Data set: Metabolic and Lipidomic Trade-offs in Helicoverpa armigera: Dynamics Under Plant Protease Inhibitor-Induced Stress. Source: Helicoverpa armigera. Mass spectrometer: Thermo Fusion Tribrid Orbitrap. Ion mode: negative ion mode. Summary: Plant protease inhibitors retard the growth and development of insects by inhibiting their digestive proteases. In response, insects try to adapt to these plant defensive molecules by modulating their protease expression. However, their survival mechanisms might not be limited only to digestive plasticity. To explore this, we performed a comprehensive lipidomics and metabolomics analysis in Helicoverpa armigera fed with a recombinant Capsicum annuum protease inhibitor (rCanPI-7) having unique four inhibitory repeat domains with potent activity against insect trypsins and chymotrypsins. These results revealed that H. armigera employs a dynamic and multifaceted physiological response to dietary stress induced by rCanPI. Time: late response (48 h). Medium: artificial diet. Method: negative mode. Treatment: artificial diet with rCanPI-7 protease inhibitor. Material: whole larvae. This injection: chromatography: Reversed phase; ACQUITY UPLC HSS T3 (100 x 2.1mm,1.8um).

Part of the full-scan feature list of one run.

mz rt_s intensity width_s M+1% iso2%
326.830 4 8.9e4 6 - -
482.789 4 2.7e4 6 - -
275.880 4 2.2e4 8 - -
258.916 5 8.5e4 15 - -
686.752 5 3.6e4 7 - -
566.772 5 2.4e4 7 - -
468.844 5 1.1e4 27 - -
392.895 7 2.4e4 21 - -
542.822 7 1.9e4 14 - -
524.849 8 3.4e4 24 - -
454.847 8 1.3e4 20 - -
395.894 10 2.7e4 17 - -
656.812 20 1.7e4 27 - -
640.840 22 1.4e4 16 - -
786.843 22 1.4e4 16 - -
536.884 23 2.9e4 19 - -
600.854 23 1.5e4 23 - -
380.872 23 9.8e3 9 - -
401.925 24 1.5e4 17 - -
589.901 24 1.3e4 18 - -
317.951 24 1.2e4 19 - -
504.865 25 2.1e4 16 - -
512.878 25 1.7e4 16 - -
238.932 26 2.2e4 22 - -
572.852 26 1.9e4 16 - -
376.903 26 1.6e4 18 - -
500.853 26 1.0e4 14 - -
634.891 26 1.0e4 21 - -
446.906 27 7.8e4 19 10 -
510.881 27 5.0e4 19 - -
724.873 27 2.8e4 17 17 -
390.901 27 2.5e4 19 - -
604.872 27 2.5e4 19 - -
436.877 27 1.9e4 19 - -
444.891 27 1.8e4 18 - -
368.890 27 1.6e4 18 - -
332.922 27 1.3e4 19 - -
514.893 28 7.9e4 19 10 4
656.885 28 5.6e4 19 13 -
306.919 28 3.9e4 22 - -
322.914 28 2.8e4 21 - -
458.889 28 2.5e4 19 - -
646.857 28 2.5e4 14 - -
400.909 28 2.0e4 16 - -
498.916 28 1.9e4 18 - -
792.860 28 1.8e4 15 - -
672.859 28 1.6e4 16 - -
508.877 28 1.2e4 18 - -
740.847 28 1.1e4 16 - -
486.818 28 1.0e4 19 - -
708.827 28 1.0e4 18 - -
782.832 28 9.5e3 13 - -
605.888 28 9.4e3 17 - -
582.881 28 6.2e4 17 13 -
374.906 28 4.4e4 19 - -
310.931 28 4.2e4 23 8 -
578.869 28 3.9e4 19 15 35
650.868 28 3.9e4 16 19 -
242.943 28 3.7e4 21 - -
718.856 28 2.4e4 14 - -
430.928 28 1.9e4 19 - -
453.926 28 1.7e4 19 - -
390.892 28 1.5e4 22 - -
566.903 28 1.5e4 17 - -
308.916 28 1.5e4 17 - -
458.879 28 1.5e4 20 - -
576.864 28 1.4e4 17 - -
526.866 28 1.1e4 18 - -
776.815 28 9.3e3 9 - -
378.918 29 8.5e4 21 - -
442.894 29 5.3e4 18 9 -
468.897 29 2.8e4 19 - -
714.844 29 1.7e4 16 - -
526.876 29 1.6e4 16 - -
469.913 29 1.5e4 16 - -
418.830 29 1.4e4 20 - -
333.938 29 1.3e4 22 - -
537.900 29 1.3e4 17 - -
1103.503 32 3.9e4 4 - -
348.095 33 8.9e4 7 - -
721.318 33 2.8e4 4 - -
421.119 35 9.5e4 7 - -
258.057 35 9.4e4 7 - -
454.196 35 9.0e4 8 - -
491.216 35 8.0e4 10 - -
509.238 35 8.0e4 8 - -
565.264 35 7.8e4 8 - -
567.280 35 7.1e4 8 - -
539.140 35 7.0e4 6 - -
290.089 35 6.7e4 7 - -
318.084 35 6.5e4 7 - -
310.079 35 6.0e4 7 - -
257.079 35 5.7e4 8 - -
276.073 35 5.4e4 9 - -
608.270 35 5.3e4 7 - -
323.089 35 5.2e4 7 - -
705.324 35 5.0e4 6 - -
513.233 35 4.4e4 7 - -
551.249 35 3.5e4 7 - -
727.329 35 3.3e4 6 - -
580.275 35 3.2e4 7 - -
320.099 35 3.1e4 5 - -
525.233 35 2.9e4 5 - -
412.185 35 2.3e4 7 - -
372.076 36 1.0e5 5 - -
292.141 36 1.0e5 9 - -
242.080 36 9.9e4 7 - -
487.179 36 9.2e4 8 - -
460.148 36 9.1e4 9 35 -
282.085 36 8.9e4 9 - -
299.064 36 8.8e4 8 - -
483.238 36 8.2e4 14 45 -
355.164 36 8.2e4 8 - -
469.119 36 7.7e4 7 - -
334.142 36 7.5e4 9 37 -
284.137 36 7.4e4 7 - -
440.153 36 7.0e4 7 - -
340.089 36 6.9e4 10 - -
308.099 36 6.9e4 9 - -
299.099 36 6.8e4 9 - -
377.136 36 6.5e4 11 - -
288.084 36 6.3e4 10 - -
362.071 36 6.0e4 7 - -
714.350 36 5.8e4 9 - -
411.189 36 5.7e4 10 - -
306.084 36 5.3e4 10 - -
328.152 36 5.3e4 9 - -
259.131 36 5.3e4 11 - -
341.184 36 5.1e4 7 - -
535.254 36 5.1e4 10 - -
338.110 36 5.0e4 12 - -
300.157 36 4.8e4 9 - -
477.126 36 4.6e4 11 - -
389.132 36 4.1e4 9 - -
233.078 36 4.0e4 10 - -
238.094 36 3.9e4 10 - -
424.221 36 3.7e4 11 - -
300.121 36 3.7e4 5 - -
275.078 36 3.7e4 11 - -
258.147 36 3.5e4 7 - -
342.168 36 3.2e4 11 - -
347.147 36 3.2e4 9 - -
317.088 36 3.1e4 7 - -
413.242 36 2.9e4 7 - -
454.232 36 2.9e4 8 - -
326.125 36 2.8e4 13 - -
291.073 36 2.7e4 10 - -
530.281 36 2.6e4 13 - -
264.109 36 2.4e4 10 - -
479.216 36 2.3e4 9 - -
537.270 36 2.1e4 8 - -
316.065 38 9.8e4 7 - -
433.032 38 9.7e4 7 - -
535.290 38 9.1e4 9 - -
605.115 38 8.8e4 9 - -
445.148 38 8.7e4 11 - -
278.089 38 8.5e4 12 - -
378.045 38 8.0e4 9 - -
578.130 38 8.0e4 7 - -
494.168 38 7.9e4 9 - -
532.205 38 7.7e4 7 - -
288.061 38 7.0e4 7 - -
284.162 38 6.3e4 11 - -
312.096 38 6.0e4 9 - -
435.225 38 5.8e4 11 - -
478.268 38 5.1e4 7 - -
270.147 38 5.1e4 11 - -
576.201 38 5.0e4 11 - -
314.173 38 5.0e4 9 - -
296.100 38 5.0e4 11 - -
280.104 38 4.9e4 11 - -
253.094 38 4.7e4 9 - -
313.114 38 4.6e4 7 - -
431.195 38 4.3e4 11 - -
315.109 38 4.2e4 13 - -
297.120 38 4.2e4 11 - -
430.136 38 4.0e4 7 - -
349.162 38 3.9e4 11 - -
293.115 38 3.7e4 11 - -
493.148 38 3.4e4 7 - -
359.125 38 3.4e4 9 - -
361.161 38 3.4e4 13 - -
315.072 38 3.3e4 9 - -
463.148 38 3.2e4 9 - -
322.115 38 3.1e4 26 - -
261.062 38 3.0e4 10 - -
359.072 38 2.9e4 9 - -
356.184 38 2.9e4 9 - -
364.187 38 2.6e4 7 - -
256.131 38 2.6e4 7 - -
455.278 38 2.4e4 16 - -
345.084 40 1.0e5 13 - -
360.090 40 9.7e4 11 - -
261.125 40 9.0e4 9 - -
421.138 40 8.6e4 13 - -
333.095 40 8.3e4 11 - -
360.087 40 8.3e4 9 - -
292.105 40 6.2e4 11 - -
252.029 40 6.2e4 7 - -
514.195 40 5.9e4 7 - -
